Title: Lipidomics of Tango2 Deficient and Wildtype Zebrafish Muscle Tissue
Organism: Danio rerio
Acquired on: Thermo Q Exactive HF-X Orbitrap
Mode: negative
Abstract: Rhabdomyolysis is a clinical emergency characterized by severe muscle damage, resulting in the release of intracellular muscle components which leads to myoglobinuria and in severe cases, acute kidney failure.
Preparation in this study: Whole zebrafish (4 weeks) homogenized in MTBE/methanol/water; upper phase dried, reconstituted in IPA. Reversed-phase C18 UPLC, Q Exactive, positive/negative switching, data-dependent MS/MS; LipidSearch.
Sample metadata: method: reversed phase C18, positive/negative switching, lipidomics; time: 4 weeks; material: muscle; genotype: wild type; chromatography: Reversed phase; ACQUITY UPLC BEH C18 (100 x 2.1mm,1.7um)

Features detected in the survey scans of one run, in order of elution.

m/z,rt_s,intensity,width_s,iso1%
429.2502,76,9.9e5,15,-
545.2983,76,9.5e5,14,-
229.1446,76,9.4e5,14,-
645.3608,76,9.3e5,8,-
487.2924,76,8.9e5,16,-
475.2565,76,8.9e5,12,-
301.1659,76,8.9e5,12,-
467.2454,76,8.9e5,9,-
427.2344,76,8.6e5,13,-
603.3052,76,8.6e5,8,-
495.2815,76,8.5e5,11,-
649.3099,76,8.5e5,12,-
635.3306,76,8.4e5,13,-
577.3247,76,8.3e5,13,-
435.2243,76,8.2e5,9,-
587.3460,76,8.2e5,16,-
501.2719,76,8.0e5,15,-
681.3727,76,7.9e5,13,-
591.3404,76,7.8e5,11,-
633.3159,76,7.5e5,12,-
459.2611,76,7.5e5,15,-
623.3304,76,7.5e5,12,-
301.1294,76,7.2e5,12,-
647.3671,76,7.2e5,9,-
651.3617,76,7.1e5,13,-
383.2081,76,6.8e5,12,-
471.2244,76,6.6e5,15,-
575.3452,76,6.5e5,11,-
255.1241,76,6.3e5,12,-
617.3216,76,6.2e5,9,-
719.4245,76,5.8e5,12,-
469.2453,76,5.8e5,12,-
705.3350,76,5.7e5,14,-
663.3976,76,5.5e5,15,-
695.3503,76,5.5e5,7,-
661.3818,76,5.4e5,18,-
425.2558,76,5.3e5,18,-
317.1974,76,5.3e5,15,-
431.2671,77,3.5e6,11,31
242.1766,77,3.0e6,11,-
285.1711,77,1.3e6,12,-
487.2559,77,1.1e6,16,-
269.1222,77,1.1e6,5,-
397.2245,77,1.1e6,16,-
339.1816,77,1.0e6,11,-
577.2884,77,1.0e6,16,-
457.2819,77,9.8e5,16,-
283.1554,77,9.2e5,13,-
401.1822,77,9.2e5,16,-
227.1290,77,8.9e5,12,-
559.2206,77,8.4e5,14,-
439.2710,77,8.2e5,18,-
575.2722,77,7.6e5,12,-
297.1347,77,7.6e5,17,-
483.2974,77,7.5e5,11,-
479.2506,77,7.4e5,16,-
443.2660,77,7.3e5,16,-
311.1868,77,7.2e5,9,-
663.3623,77,6.7e5,12,-
271.1555,77,6.6e5,11,-
699.3547,77,6.4e5,11,-
619.2985,77,5.9e5,12,-
491.2147,77,5.7e5,12,-
601.3611,77,5.7e5,16,-
693.3363,77,5.6e5,7,-
329.1245,77,5.5e5,8,-
573.3307,77,5.3e5,18,-
411.2029,77,5.1e5,14,-
201.1132,77,4.4e5,12,-
647.4030,77,4.4e5,14,-
421.2456,77,4.3e5,11,-
717.4075,77,3.7e5,18,-
259.1193,78,1.6e6,16,-
445.2457,78,1.4e6,15,-
375.2035,78,1.3e6,15,-
315.1819,78,1.3e6,14,-
413.2191,78,1.1e6,15,-
355.1767,78,1.1e6,15,-
417.2506,78,9.9e5,12,-
649.3829,78,9.2e5,13,-
359.2081,78,9.1e5,14,-
455.2660,78,9.1e5,15,-
477.2715,78,8.8e5,13,-
651.3258,78,8.5e5,15,-
373.2239,78,8.3e5,15,-
549.3300,78,8.0e5,11,-
257.1032,78,7.8e5,12,-
401.2551,78,7.6e5,16,-
327.1816,78,7.5e5,12,-
479.2144,78,7.1e5,9,-
387.1668,78,6.4e5,17,-
721.4034,78,6.2e5,8,-
267.1606,78,5.7e5,14,-
239.1291,78,5.4e5,8,-
527.3252,78,5.1e5,18,-
467.2659,78,4.8e5,14,-
575.2144,78,4.8e5,15,-
415.2348,80,1.6e6,17,-
447.2616,80,1.3e6,15,-
203.0562,80,1.2e6,23,-
218.9100,80,1.2e6,9,-
507.2819,80,1.1e6,15,-
633.3523,80,9.9e5,17,-
401.2189,80,9.6e5,12,-
485.3123,80,7.9e5,21,-
375.1667,80,6.5e5,7,-
543.3195,80,6.5e5,14,-
557.3353,80,6.4e5,16,-
705.3731,80,6.2e5,11,-
513.3088,80,5.8e5,15,-
573.3664,80,5.6e5,20,-
633.3863,80,5.5e5,11,-
505.3024,80,5.2e5,9,-
545.3362,80,5.0e5,12,-
571.3509,80,4.9e5,21,-
611.3821,80,4.5e5,24,-
615.3772,80,4.4e5,12,-
381.1562,80,4.4e5,11,-
703.4295,80,4.0e5,19,-
489.2719,81,1.6e6,15,-
325.2026,81,1.3e6,14,-
399.2397,81,1.2e6,14,-
413.2556,81,1.1e6,17,-
343.2133,81,1.1e6,15,-
371.2082,81,1.1e6,15,-
241.1448,81,1.1e6,11,-
355.2133,81,1.0e6,16,-
371.1717,81,9.9e5,16,-
211.1339,81,8.1e5,14,-
309.2075,81,7.4e5,19,-
559.3139,81,6.5e5,16,-
469.2819,81,6.4e5,14,-
329.1973,81,5.9e5,15,-
403.2712,81,4.8e5,11,-
687.4347,81,4.7e5,18,-
557.3709,81,4.4e5,31,-
365.2342,81,4.3e5,10,-
299.1871,82,1.9e6,15,21
213.1497,82,1.6e6,15,-
383.2446,82,1.1e6,19,-
225.1497,82,7.0e5,17,-
661.3465,82,4.9e5,7,-
270.1795,82,4.8e5,11,-
387.2763,82,4.2e5,28,-
483.2616,82,3.8e5,9,-
327.2185,84,1.5e6,18,-
357.2292,84,1.5e6,18,-
253.1815,84,8.9e5,15,-
863.5255,84,8.7e5,12,-
255.1605,84,8.6e5,11,-
353.2339,84,8.3e5,14,-
329.2339,84,7.5e5,17,-
369.2289,84,6.9e5,18,-
287.1868,84,4.8e5,12,-
629.3561,84,4.5e5,12,-
281.1762,84,4.5e5,15,-
467.3026,84,4.3e5,18,-
253.1451,85,1.0e6,14,-
453.2869,85,4.9e5,18,-
423.2761,85,4.8e5,22,-
345.2284,85,4.7e5,8,-
585.3664,85,3.1e5,30,-
591.3775,85,2.7e5,8,-
269.1766,87,2.1e6,15,-
271.1922,87,1.4e6,17,-
367.2498,87,1.1e6,21,24
499.3286,87,9.3e5,25,-
313.2027,87,8.9e5,17,-
415.2713,87,7.8e5,17,-
443.3024,87,6.6e5,18,-
459.2976,87,5.9e5,19,-
411.2759,87,5.7e5,25,-
315.2178,87,4.7e5,14,-
457.3180,87,4.4e5,34,-
359.2444,87,4.4e5,8,-
541.3763,87,4.3e5,49,-
575.3816,87,3.5e5,15,-
495.3340,87,3.1e5,31,-
673.3818,87,2.8e5,11,-
747.4540,87,2.6e5,14,-
209.1548,88,3.1e6,10,18
341.2342,88,2.7e6,18,19
243.1606,88,2.4e6,14,-
283.1922,88,1.9e6,17,20
489.3267,88,1.5e6,7,32
385.2606,88,1.0e6,19,28
257.1763,88,1.0e6,16,-
397.2606,88,9.5e5,21,29
297.2077,88,9.2e5,20,-
285.1459,88,8.3e5,8,-
441.2866,88,8.2e5,25,-
339.2182,88,7.9e5,19,-
455.3026,88,7.9e5,23,-
371.2445,88,7.7e5,25,-
381.2654,88,6.6e5,24,-
513.3444,88,5.2e5,27,-
473.3130,88,4.8e5,20,-
591.2668,88,4.4e5,10,-
241.1810,88,4.0e5,16,-
287.2232,88,3.9e5,13,-
